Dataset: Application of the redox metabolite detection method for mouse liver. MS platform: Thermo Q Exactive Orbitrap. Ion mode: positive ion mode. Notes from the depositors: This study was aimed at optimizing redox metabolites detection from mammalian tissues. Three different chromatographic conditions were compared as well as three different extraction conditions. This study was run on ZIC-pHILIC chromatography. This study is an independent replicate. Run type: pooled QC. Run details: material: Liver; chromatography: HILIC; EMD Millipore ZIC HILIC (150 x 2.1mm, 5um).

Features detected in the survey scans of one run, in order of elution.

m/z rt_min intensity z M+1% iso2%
87.044 9.66 6.4e4 - - -
170.042 9.66 6.3e4 - - -
227.034 9.66 6.1e4 - - -
150.014 9.66 4.8e4 - - -
288.105 9.66 3.6e4 - - -
147.169 9.66 3.4e4 - - -
207.998 9.66 3.2e4 - - -
287.221 9.66 3.1e4 - - -
562.094 9.66 3.0e4 - - -
361.059 9.66 2.8e4 - - -
238.180 9.66 2.5e4 - - -
154.074 9.69 7.1e4 - - -
233.038 9.69 3.2e4 - - -
331.111 9.69 2.7e4 - - -
125.038 9.69 2.6e4 - - -
260.027 9.71 6.4e4 - - -
547.080 9.71 5.7e4 - - -
571.016 9.71 5.5e4 - - -
148.054 9.71 4.3e4 - - -
569.061 9.71 2.7e4 - - -
274.103 9.71 2.7e4 - - -
174.112 9.71 2.4e4 - - -
425.044 9.74 8.7e4 - - -
272.171 9.74 2.7e4 - - -
205.053 9.76 7.4e4 - - -
198.053 9.76 5.1e4 - - -
604.043 9.76 4.5e4 - - -
178.009 9.76 4.2e4 - - -
564.999 9.76 4.1e4 - - -
201.087 9.76 2.6e4 - - -
249.108 9.79 1.1e5 - - -
228.037 9.79 9.0e4 - - -
538.134 9.79 5.3e4 - - -
242.063 9.79 4.7e4 - - -
202.071 9.79 4.3e4 - - -
145.049 9.79 3.5e4 - - -
264.107 9.79 3.2e4 - - -
139.075 9.79 3.0e4 - - -
217.107 9.79 2.9e4 - - -
142.086 9.79 2.2e4 - - -
198.085 9.81 1.1e5 - - -
222.029 9.81 8.8e4 - - -
328.057 9.81 8.1e4 - - -
184.062 9.81 7.6e4 - - -
184.139 9.81 4.8e4 - - -
184.060 9.81 4.8e4 - - -
88.039 9.81 4.5e4 - - -
376.026 9.81 4.5e4 - - -
284.032 9.81 4.3e4 - - -
74.094 9.81 4.3e4 - - -
178.152 9.81 4.0e4 - - -
246.156 9.81 3.8e4 - - -
281.057 9.81 3.4e4 - - -
74.099 9.81 3.3e4 - - -
130.061 9.81 2.6e4 - - -
185.153 9.81 2.2e4 - - -
298.096 9.84 1.3e5 - - -
710.117 9.84 1.2e5 - - -
185.071 9.84 1.2e5 - - -
250.093 9.84 1.1e5 - - -
543.024 9.84 1.1e5 - - -
125.000 9.84 1.0e5 - - -
162.112 9.84 8.8e4 - - -
400.050 9.84 8.3e4 - - -
208.118 9.84 6.1e4 - - -
113.071 9.84 4.5e4 - - -
176.055 9.84 3.0e4 - - -
116.034 9.84 2.9e4 - - -
580.322 9.84 2.8e4 - - -
776.054 9.84 2.7e4 - - -
118.065 9.84 2.2e4 - - -
159.149 9.84 2.2e4 - - -
577.413 9.84 1.9e4 - - -
721.046 9.86 7.8e4 - - -
340.028 9.86 4.5e4 - - -
172.072 9.86 3.5e4 - - -
343.143 9.86 2.8e4 - - -
220.177 9.86 2.5e4 - - -
533.387 9.86 2.2e4 - - -
184.086 9.89 7.1e4 - - -
965.099 9.89 6.4e4 - - -
273.976 9.89 5.0e4 - - -
210.196 9.89 4.5e4 - - -
184.142 9.89 3.7e4 - - -
128.071 9.89 3.7e4 - - -
612.181 9.89 3.4e4 - - -
754.074 9.89 3.3e4 - - -
154.086 9.89 3.0e4 - - -
546.463 9.89 2.7e4 - - -
278.269 9.89 2.6e4 - - -
140.011 9.91 1.2e5 - - -
382.981 9.91 7.0e4 - - -
293.020 9.91 6.3e4 - - -
298.976 9.91 4.6e4 - - -
135.080 9.91 4.5e4 - - -
345.105 9.91 4.1e4 - - -
394.033 9.91 4.1e4 - - -
715.029 9.91 3.8e4 - - -
306.058 9.91 3.7e4 - - -
176.962 9.91 3.6e4 - - -
